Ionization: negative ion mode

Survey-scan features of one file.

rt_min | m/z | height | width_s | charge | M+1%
0.66 | 206.973 | 4.4e1 | 2 | - | -
0.71 | 146.960 | 1.0e2 | 5 | - | -
0.71 | 908.766 | 6.7e1 | 3 | - | -
0.71 | 728.869 | 6.6e1 | 3 | - | -
0.71 | 765.802 | 5.5e1 | 3 | - | -
0.71 | 1348.709 | 4.8e1 | 3 | - | -
0.71 | 1366.675 | 3.9e1 | 3 | - | -
0.72 | 516.891 | 9.2e2 | 4 | 1 | 48
0.72 | 402.913 | 8.2e2 | 4 | 1 | 34
0.72 | 500.915 | 7.3e2 | 4 | - | -
0.72 | 532.870 | 5.5e2 | 4 | 1 | 39
0.72 | 174.953 | 5.4e2 | 7 | - | -
0.72 | 502.916 | 4.9e2 | 3 | 1 | 52
0.72 | 501.916 | 4.4e2 | 4 | - | -
0.72 | 386.936 | 4.2e2 | 4 | - | -
0.72 | 304.912 | 3.3e2 | 5 | - | -
0.72 | 388.935 | 2.3e2 | 3 | - | -
0.72 | 387.938 | 2.1e2 | 3 | - | -
0.72 | 548.849 | 2.0e2 | 4 | 1 | 28
0.72 | 746.852 | 2.0e2 | 3 | 1 | 61
0.72 | 662.828 | 2.0e2 | 4 | 1 | 42
0.72 | 745.851 | 1.7e2 | 3 | - | -
0.72 | 614.894 | 1.6e2 | 3 | - | -
0.72 | 890.784 | 1.6e2 | 3 | 1 | 76
0.72 | 615.898 | 1.5e2 | 3 | - | -
0.72 | 990.790 | 1.4e2 | 3 | - | -
0.72 | 1006.768 | 1.3e2 | 3 | - | -
0.72 | 906.768 | 1.2e2 | 4 | - | -
0.72 | 618.881 | 1.1e2 | 2 | - | -
0.72 | 989.794 | 1.0e2 | 4 | - | -
0.72 | 858.831 | 9.5e1 | 2 | - | -
0.72 | 420.894 | 8.7e1 | 4 | - | -
0.72 | 730.873 | 8.5e1 | 3 | 1 | 67
0.72 | 1104.771 | 8.3e1 | 3 | 1 | 94
0.72 | 1118.751 | 7.9e1 | 3 | 1 | 95
0.72 | 861.832 | 7.7e1 | 3 | - | -
0.72 | 1234.731 | 7.4e1 | 2 | - | -
0.72 | 678.802 | 6.9e1 | 3 | - | -
0.72 | 536.861 | 6.3e1 | 3 | - | -
0.72 | 1103.775 | 6.2e1 | 3 | - | -
0.72 | 922.743 | 4.5e1 | 3 | - | -
0.73 | 288.931 | 9.4e2 | 5 | 1 | 24
0.73 | 273.959 | 4.6e2 | 5 | - | -
0.73 | 418.891 | 4.0e2 | 4 | - | -
0.73 | 630.872 | 4.0e2 | 4 | 1 | 61
0.73 | 114.986 | 4.0e2 | 5 | - | -
0.73 | 646.849 | 3.8e2 | 4 | 1 | 53
0.73 | 760.828 | 2.6e2 | 4 | - | -
0.73 | 762.829 | 2.4e2 | 3 | - | -
0.73 | 776.806 | 2.3e2 | 4 | 1 | 56
0.73 | 876.808 | 1.9e2 | 3 | - | -
0.73 | 874.809 | 1.7e2 | 2 | 1 | 78
0.73 | 130.970 | 1.5e2 | 4 | - | -
0.73 | 520.888 | 1.3e2 | 3 | - | -
0.73 | 792.782 | 1.2e2 | 3 | 1 | 36
0.73 | 1004.770 | 1.2e2 | 3 | - | -
0.73 | 878.805 | 1.0e2 | 4 | - | -
0.73 | 988.788 | 9.7e1 | 3 | - | -
0.73 | 862.828 | 8.8e1 | 3 | 1 | 61
0.73 | 1136.725 | 8.5e1 | 3 | - | -
0.73 | 1008.763 | 7.7e1 | 3 | - | -
0.73 | 228.968 | 6.7e1 | 5 | - | -
0.73 | 1251.705 | 5.3e1 | 3 | - | -
0.73 | 572.851 | 5.1e1 | 3 | - | -
0.73 | 1266.674 | 4.6e1 | 2 | - | -
0.73 | 1380.663 | 4.3e1 | 3 | - | -
0.73 | 1594.653 | 4.2e1 | 3 | - | -
0.73 | 1152.709 | 4.2e1 | 3 | - | -
0.73 | 118.967 | 4.0e1 | 5 | - | -
0.74 | 274.955 | 5.0e2 | 4 | 1 | 21
0.74 | 634.861 | 1.2e2 | 3 | - | -
0.74 | 1020.740 | 8.6e1 | 4 | 1 | 76
0.74 | 1121.757 | 7.0e1 | 3 | - | -
0.74 | 1134.732 | 6.3e1 | 3 | - | -
0.74 | 406.907 | 5.8e1 | 4 | - | -
0.74 | 506.880 | 4.8e1 | 4 | - | -
0.74 | 909.780 | 4.6e1 | 4 | - | -
0.74 | 1036.717 | 4.6e1 | 4 | 1 | 60
0.74 | 115.989 | 8.2e1 | 5 | - | -
0.74 | 960.827 | 4.2e1 | 3 | - | -
0.75 | 272.953 | 1.3e3 | 5 | - | -
0.75 | 116.986 | 7.9e1 | 5 | - | -
0.77 | 158.973 | 1.0e3 | 6 | - | -
0.77 | 159.979 | 2.7e2 | 5 | - | -
0.77 | 243.941 | 2.3e2 | 2 | - | -
0.77 | 160.977 | 2.2e2 | 6 | - | -
0.78 | 410.859 | 6.3e2 | 2 | - | -
0.78 | 258.918 | 2.6e2 | 2 | - | -
0.78 | 412.859 | 2.3e2 | 2 | - | -
0.78 | 426.839 | 2.3e2 | 2 | - | -
0.79 | 464.800 | 6.8e2 | 3 | - | -
0.79 | 548.762 | 6.7e2 | 3 | - | -
0.79 | 632.722 | 5.3e2 | 3 | - | -
0.79 | 716.682 | 4.2e2 | 3 | - | -
0.79 | 634.721 | 2.8e2 | 3 | - | -
0.79 | 1054.545 | 1.9e2 | 3 | - | -
0.79 | 131.081 | 1.5e2 | 5 | - | -
0.79 | 448.829 | 6.8e1 | 2 | - | -
0.79 | 296.878 | 1.2e3 | 3 | - | -
0.79 | 380.840 | 8.8e2 | 3 | - | -
0.79 | 806.603 | 8.7e2 | 2 | - | -
0.79 | 722.641 | 5.1e2 | 2 | - | -
0.79 | 638.679 | 4.6e2 | 2 | - | -
0.79 | 800.644 | 4.1e2 | 2 | - | -
0.79 | 554.721 | 3.7e2 | 3 | - | -
0.79 | 550.761 | 3.2e2 | 3 | - | -
0.79 | 298.879 | 3.2e2 | 3 | - | -
0.79 | 718.681 | 3.1e2 | 2 | - | -
0.79 | 802.645 | 3.0e2 | 2 | - | -
0.79 | 382.842 | 2.9e2 | 3 | - | -
0.79 | 466.802 | 2.9e2 | 3 | - | -
0.79 | 886.609 | 2.3e2 | 3 | - | -
0.79 | 112.985 | 1.4e2 | 3 | - | -
0.79 | 1220.454 | 1.3e2 | 3 | - | -
0.79 | 280.909 | 9.9e1 | 3 | - | -
0.79 | 129.963 | 6.9e1 | 3 | - | -
0.80 | 128.956 | 2.6e3 | 4 | - | -
0.80 | 212.920 | 4.8e2 | 3 | - | -
0.80 | 130.959 | 2.8e2 | 3 | - | -
0.80 | 790.630 | 1.3e2 | 3 | - | -
0.80 | 1180.438 | 1.2e2 | 2 | - | -
0.80 | 214.921 | 8.9e1 | 2 | - | -
0.81 | 540.732 | 2.1e2 | 3 | - | -
0.81 | 333.059 | 1.9e2 | 4 | - | -
0.81 | 1401.330 | 4.8e1 | 4 | - | -
0.82 | 118.930 | 6.1e2 | 2 | - | -
0.83 | 131.044 | 6.0e2 | 2 | - | -
0.83 | 104.033 | 5.3e2 | 2 | - | -
0.83 | 173.103 | 4.6e2 | 3 | - | -
0.84 | 127.050 | 2.4e2 | 2 | - | -
0.85 | 164.939 | 2.6e2 | 2 | - | -
0.85 | 146.964 | 1.7e2 | 2 | - | -
0.85 | 128.035 | 9.3e1 | 5 | - | -
0.85 | 195.049 | 7.5e1 | 4 | - | -
0.85 | 364.842 | 3.9e2 | 2 | - | -
0.85 | 465.793 | 2.6e2 | 2 | - | -
0.85 | 399.821 | 8.1e1 | 3 | - | -
0.85 | 336.816 | 5.3e1 | 3 | - | -
0.86 | 146.043 | 1.2e2 | 4 | - | -
0.86 | 259.024 | 4.7e1 | 3 | - | -
0.87 | 146.046 | 1.2e2 | 4 | - | -
0.87 | 107.993 | 8.3e1 | 5 | - | -
0.87 | 102.056 | 4.9e1 | 3 | - | -
0.88 | 165.040 | 6.0e1 | 4 | - | -
0.90 | 602.999 | 1.1e2 | 7 | - | -
0.91 | 261.071 | 1.0e2 | 2 | - | -
0.93 | 262.056 | 4.1e2 | 2 | - | -
0.93 | 565.044 | 4.0e2 | 17 | 1 | 22
0.93 | 606.067 | 1.2e2 | 5 | - | -
0.93 | 158.045 | 1.1e2 | 3 | - | -
0.93 | 740.089 | 8.5e1 | 3 | - | -
0.94 | 439.078 | 8.5e2 | 4 | - | -
0.94 | 341.106 | 7.0e2 | 4 | 1 | 19
0.94 | 404.104 | 5.5e2 | 3 | - | -
0.94 | 854.075 | 2.5e2 | 3 | - | -
0.94 | 781.197 | 2.2e2 | 2 | - | -
0.94 | 566.154 | 7.8e1 | 3 | - | -
0.94 | 820.131 | 6.5e1 | 3 | - | -
0.95 | 791.029 | 4.1e3 | 3 | 1 | 23
0.95 | 718.145 | 4.0e3 | 2 | 1 | 26
0.95 | 422.016 | 2.6e3 | 2 | - | -
0.95 | 378.030 | 2.3e3 | 3 | - | -
0.95 | 753.076 | 1.3e3 | 2 | 1 | 28
0.95 | 837.023 | 6.9e2 | 3 | 1 | 30
0.95 | 799.065 | 6.1e2 | 2 | 1 | 34
0.95 | 474.003 | 5.5e2 | 2 | - | -
0.95 | 455.993 | 4.7e2 | 2 | - | -
0.95 | 423.030 | 4.0e2 | 3 | - | -
0.95 | 1206.041 | 3.1e2 | 3 | - | -
0.95 | 1039.136 | 2.2e2 | 3 | - | -
0.95 | 673.120 | 1.8e2 | 2 | - | -
0.95 | 1283.141 | 1.8e2 | 2 | - | -
0.95 | 194.929 | 1.3e2 | 3 | - | -
0.95 | 209.065 | 1.2e2 | 3 | - | -
0.95 | 259.014 | 1.1e2 | 2 | - | -
0.95 | 179.055 | 1.0e2 | 3 | - | -
0.95 | 881.200 | 9.8e1 | 3 | - | -
0.95 | 756.084 | 9.1e1 | 2 | - | -
0.95 | 501.981 | 8.1e1 | 2 | - | -
0.95 | 1416.184 | 7.9e1 | 2 | - | -
0.95 | 805.989 | 7.9e1 | 4 | - | -
0.95 | 358.027 | 7.0e1 | 3 | - | -
0.95 | 643.171 | 6.4e1 | 3 | - | -
0.95 | 889.015 | 4.8e1 | 4 | - | -
0.96 | 436.045 | 2.2e2 | 3 | 1 | 24
0.96 | 1208.033 | 1.5e2 | 3 | - | -
0.96 | 337.076 | 1.0e2 | 3 | - | -
0.96 | 175.023 | 9.5e1 | 5 | - | -
0.96 | 893.995 | 9.0e1 | 4 | - | -
0.96 | 1077.095 | 6.3e1 | 4 | - | -
0.96 | 1253.048 | 6.3e1 | 3 | - | -
0.96 | 1210.039 | 5.3e1 | 2 | - | -
0.96 | 323.030 | 4.8e1 | 4 | - | -
0.96 | 242.080 | 4.7e1 | 4 | - | -
0.96 | 926.960 | 1.9e2 | 3 | 1 | 35
0.96 | 540.048 | 1.8e2 | 3 | - | -
0.96 | 513.960 | 1.4e2 | 7 | - | -
0.96 | 449.969 | 1.1e2 | 5 | - | -
0.96 | 893.018 | 8.7e1 | 5 | - | -
0.96 | 512.965 | 8.2e1 | 8 | - | -
0.96 | 557.948 | 7.5e1 | 4 | - | -
0.96 | 1307.020 | 5.0e1 | 3 | - | -
0.96 | 972.961 | 4.5e1 | 5 | - | -
0.96 | 491.981 | 3.8e1 | 7 | - | -
0.97 | 451.968 | 6.4e1 | 5 | - | -
0.97 | 548.016 | 5.4e1 | 6 | - | -
0.98 | 992.973 | 5.6e1 | 5 | - | -
0.98 | 165.908 | 4.4e1 | 4 | - | -
0.99 | 612.938 | 6.1e1 | 6 | - | -
1.00 | 115.002 | 8.0e1 | 15 | - | -
1.00 | 685.836 | 4.4e1 | 4 | - | -
1.01 | 133.013 | 1.2e2 | 9 | - | -
1.01 | 566.043 | 7.6e1 | 17 | - | -
1.01 | 647.880 | 9.1e1 | 9 | - | -
1.01 | 232.887 | 6.0e1 | 11 | - | -
1.02 | 566.052 | 8.0e1 | 7 | - | -
1.06 | 379.045 | 6.9e1 | 6 | - | -
1.08 | 548.011 | 4.4e1 | 5 | - | -
1.09 | 379.038 | 6.9e1 | 9 | - | -
1.18 | 344.029 | 1.0e2 | 3 | - | -
1.20 | 272.089 | 6.5e1 | 9 | 1 | 11
1.21 | 358.987 | 6.8e1 | 7 | - | -
1.24 | 643.181 | 3.9e1 | 4 | 1 | 41
1.30 | 358.023 | 9.7e1 | 4 | - | -
1.30 | 781.234 | 4.3e1 | 3 | 1 | 29
1.31 | 424.022 | 5.8e2 | 3 | - | -
1.31 | 423.030 | 5.2e2 | 3 | - | -
1.31 | 883.009 | 8.4e1 | 4 | - | -
1.31 | 643.173 | 5.8e1 | 3 | - | -
1.33 | 346.051 | 8.4e1 | 3 | - | -
1.35 | 337.075 | 1.7e2 | 5 | - | -
1.44 | 705.036 | 4.7e1 | 7 | - | -
1.45 | 160.007 | 5.1e1 | 8 | - | -
1.45 | 359.994 | 1.8e2 | 10 | - | -
1.45 | 637.109 | 6.3e1 | 5 | 1 | 32
1.46 | 651.121 | 1.1e2 | 4 | - | -
1.46 | 128.034 | 8.8e1 | 8 | - | -
1.46 | 637.117 | 7.7e1 | 8 | 1 | 26
1.46 | 669.080 | 4.2e1 | 5 | - | -
1.47 | 306.071 | 9.2e2 | 8 | - | -
1.47 | 666.069 | 2.4e2 | 7 | 1 | 69
1.47 | 344.031 | 2.1e2 | 9 | 1 | 16
1.47 | 307.079 | 1.6e2 | 8 | - | -
1.47 | 651.108 | 1.0e2 | 7 | - | -
1.47 | 669.067 | 4.8e1 | 5 | - | -
1.48 | 272.088 | 2.6e2 | 9 | - | -
1.48 | 308.074 | 8.5e1 | 6 | - | -
1.48 | 210.089 | 8.3e1 | 4 | - | -
1.48 | 179.046 | 6.4e1 | 8 | - | -
1.48 | 330.035 | 5.2e1 | 7 | - | -
1.48 | 354.063 | 4.4e1 | 3 | - | -
1.49 | 254.077 | 1.4e2 | 8 | - | -
1.49 | 143.046 | 9.0e1 | 9 | - | -
1.50 | 358.988 | 2.2e2 | 9 | - | -
1.50 | 338.063 | 6.7e1 | 7 | - | -
1.51 | 969.181 | 4.5e1 | 6 | - | -
1.51 | 137.008 | 4.5e1 | 37 | - | -
1.53 | 540.050 | 3.5e2 | 6 | 1 | 19
1.53 | 565.049 | 4.9e1 | 15 | - | -
1.58 | 376.039 | 4.7e1 | 5 | - | -
1.58 | 565.039 | 4.4e1 | 6 | - | -
1.62 | 438.033 | 4.3e1 | 7 | - | -
1.65 | 436.038 | 2.1e2 | 9 | 1 | 23
1.69 | 376.040 | 5.0e1 | 6 | - | -
1.71 | 358.024 | 7.4e1 | 8 | - | -
1.78 | 137.012 | 4.5e1 | 6 | - | -
1.84 | 330.119 | 1.2e2 | 3 | - | -
1.85 | 935.299 | 4.6e1 | 5 | - | -
1.88 | 763.216 | 9.4e1 | 4 | - | -
1.89 | 611.141 | 3.1e2 | 4 | 1 | 26
1.90 | 513.143 | 1.0e2 | 4 | 1 | 23
1.97 | 515.159 | 1.1e2 | 4 | - | -
1.98 | 645.184 | 9.3e1 | 3 | - | -
1.98 | 763.209 | 7.3e1 | 4 | 1 | 28
2.00 | 450.052 | 8.1e1 | 4 | - | -
2.02 | 647.200 | 1.2e2 | 5 | 1 | 24
2.05 | 685.178 | 7.7e1 | 5 | - | -
2.09 | 645.192 | 6.7e1 | 3 | - | -
2.19 | 340.125 | 1.1e2 | 3 | - | -
2.31 | 325.107 | 4.5e1 | 4 | - | -
2.32 | 536.109 | 9.1e2 | 3 | 1 | 27
2.32 | 589.023 | 8.7e1 | 4 | - | -
2.32 | 590.033 | 7.7e1 | 3 | - | -
2.38 | 464.074 | 2.0e2 | 4 | - | -
2.40 | 481.060 | 1.1e2 | 4 | - | -
2.40 | 466.071 | 5.4e1 | 3 | - | -
2.41 | 224.058 | 1.4e2 | 4 | - | -
2.42 | 179.040 | 7.5e1 | 3 | - | -
2.44 | 341.090 | 2.7e2 | 3 | 1 | 14
2.46 | 303.072 | 1.7e2 | 3 | - | -
2.58 | 407.035 | 2.4e2 | 3 | - | -
2.58 | 479.040 | 1.7e2 | 4 | - | -
2.59 | 406.022 | 1.4e3 | 2 | - | -
2.59 | 408.028 | 2.8e2 | 3 | 1 | 14
2.59 | 422.027 | 2.5e2 | 4 | 1 | 13
2.59 | 463.047 | 1.4e2 | 4 | - | -
2.60 | 477.029 | 1.3e2 | 4 | - | -
2.67 | 315.070 | 7.9e1 | 3 | - | -
2.67 | 375.067 | 4.2e1 | 3 | - | -
2.68 | 374.059 | 2.7e2 | 3 | - | -
2.77 | 138.056 | 4.1e1 | 3 | - | -
2.81 | 137.009 | 5.3e1 | 24 | - | -
2.84 | 404.001 | 8.4e1 | 4 | - | -
2.86 | 480.086 | 3.8e2 | 3 | - | -
2.86 | 359.098 | 4.3e1 | 3 | - | -
2.87 | 479.088 | 4.7e2 | 3 | - | -
2.92 | 593.161 | 4.0e1 | 2 | - | -
2.93 | 533.147 | 1.4e2 | 4 | 1 | 28
2.97 | 727.190 | 2.4e2 | 3 | 1 | 30
2.99 | 431.998 | 5.1e1 | 3 | - | -
3.13 | 420.043 | 5.1e2 | 3 | 1 | 18
3.13 | 436.039 | 2.7e2 | 4 | 1 | 13
3.14 | 137.010 | 4.7e1 | 28 | - | -
3.15 | 508.098 | 1.6e2 | 4 | 1 | 15
3.21 | 285.055 | 8.7e2 | 3 | - | -
3.21 | 286.065 | 1.5e2 | 3 | - | -
3.21 | 161.081 | 6.0e1 | 3 | - | -
3.21 | 153.017 | 5.6e1 | 2 | - | -
3.22 | 371.098 | 2.1e2 | 3 | - | -
3.22 | 384.985 | 5.6e1 | 4 | - | -
3.22 | 203.082 | 5.0e1 | 3 | - | -
3.23 | 137.012 | 5.8e1 | 5 | - | -
3.31 | 551.174 | 4.4e2 | 3 | - | -
3.37 | 591.019 | 3.6e2 | 3 | 1 | 28
3.37 | 545.017 | 6.1e1 | 3 | - | -
3.38 | 1038.122 | 3.4e2 | 2 | 1 | 39
3.38 | 1009.188 | 1.2e2 | 2 | - | -
3.38 | 1007.192 | 1.1e2 | 2 | - | -
3.38 | 1531.241 | 8.5e1 | 3 | - | -
3.38 | 642.979 | 5.0e1 | 3 | - | -
3.39 | 493.085 | 4.1e3 | 4 | - | -
3.39 | 494.095 | 3.7e3 | 3 | 1 | 11
3.39 | 492.768 | 9.3e2 | 2 | - | -
3.39 | 985.212 | 6.7e2 | 2 | 1 | 40
3.39 | 428.104 | 5.6e2 | 3 | 1 | 20
3.39 | 572.062 | 3.4e2 | 3 | - | -
3.39 | 492.623 | 2.2e2 | 2 | - | -
3.39 | 988.211 | 8.9e1 | 3 | - | -
3.39 | 371.099 | 7.9e1 | 3 | - | -
3.39 | 290.986 | 7.5e1 | 4 | - | -
3.40 | 940.163 | 8.1e2 | 2 | 1 | 43
3.40 | 993.072 | 2.4e2 | 3 | 1 | 57
3.40 | 860.205 | 1.7e2 | 2 | - | -
3.40 | 962.148 | 9.6e1 | 3 | - | -
3.40 | 259.018 | 8.5e1 | 3 | - | -
3.40 | 248.849 | 7.9e1 | 3 | - | -
3.40 | 574.063 | 6.4e1 | 3 | - | -
3.40 | 862.204 | 4.3e1 | 4 | - | -
3.41 | 449.039 | 1.7e3 | 3 | - | -
3.41 | 815.157 | 3.3e2 | 3 | 1 | 35
3.41 | 479.042 | 2.1e2 | 3 | 1 | 20
3.41 | 527.014 | 1.4e2 | 3 | - | -
3.41 | 388.074 | 1.2e2 | 3 | - | -
3.41 | 896.115 | 1.1e2 | 3 | - | -
3.41 | 949.033 | 9.2e1 | 3 | - | -
3.41 | 1441.148 | 7.6e1 | 2 | - | -
3.41 | 1443.153 | 6.6e1 | 3 | 1 | 105
3.41 | 978.123 | 4.6e1 | 4 | - | -
3.41 | 1024.158 | 4.6e1 | 4 | - | -
3.41 | 445.039 | 4.5e1 | 4 | - | -
3.42 | 450.053 | 3.1e2 | 4 | - | -
3.42 | 463.049 | 1.1e2 | 3 | - | -
3.42 | 545.973 | 1.6e2 | 3 | - | -
3.43 | 451.049 | 2.3e2 | 6 | 1 | 23
3.43 | 537.195 | 1.1e2 | 3 | - | -
3.44 | 223.060 | 3.3e2 | 3 | - | -
3.44 | 385.113 | 1.1e2 | 3 | - | -
3.44 | 530.036 | 4.2e1 | 3 | - | -
3.49 | 551.170 | 7.5e1 | 5 | - | -
3.50 | 160.038 | 6.1e1 | 3 | - | -
3.53 | 388.073 | 2.6e2 | 3 | - | -
3.55 | 446.117 | 9.3e1 | 3 | - | -
3.56 | 408.128 | 7.6e1 | 3 | - | -
3.63 | 492.105 | 8.3e1 | 8 | - | -
3.68 | 683.256 | 1.0e2 | 4 | - | -
3.69 | 521.202 | 1.3e2 | 3 | - | -
3.69 | 581.187 | 4.8e1 | 4 | - | -
3.70 | 508.095 | 1.8e2 | 3 | 1 | 21
3.74 | 771.195 | 4.4e2 | 3 | 1 | 35
3.75 | 739.204 | 2.2e3 | 3 | 1 | 38
3.75 | 838.134 | 1.1e2 | 3 | - | -
3.75 | 1133.305 | 8.3e1 | 4 | 1 | 44
3.75 | 385.111 | 5.1e1 | 4 | - | -
3.75 | 837.168 | 4.8e1 | 4 | - | -
3.75 | 501.130 | 4.6e1 | 2 | - | -
3.75 | 1085.291 | 9.3e1 | 2 | - | -
3.75 | 444.000 | 7.4e1 | 4 | - | -
3.80 | 371.098 | 4.8e1 | 6 | - | -
3.81 | 583.205 | 6.3e1 | 3 | - | -
3.81 | 450.060 | 5.8e1 | 3 | - | -
3.81 | 434.063 | 4.4e1 | 3 | - | -
3.83 | 531.040 | 2.5e2 | 4 | 1 | 22
3.83 | 207.052 | 4.4e1 | 4 | - | -
3.84 | 386.111 | 1.4e3 | 3 | - | -
3.84 | 205.043 | 1.2e3 | 2 | - | -
3.84 | 223.057 | 1.1e3 | 4 | - | -
3.84 | 824.145 | 6.6e2 | 3 | 1 | 47
3.84 | 247.060 | 4.9e2 | 4 | - | -
3.84 | 1210.272 | 3.9e2 | 3 | 1 | 85
3.84 | 871.158 | 3.2e2 | 3 | 1 | 44
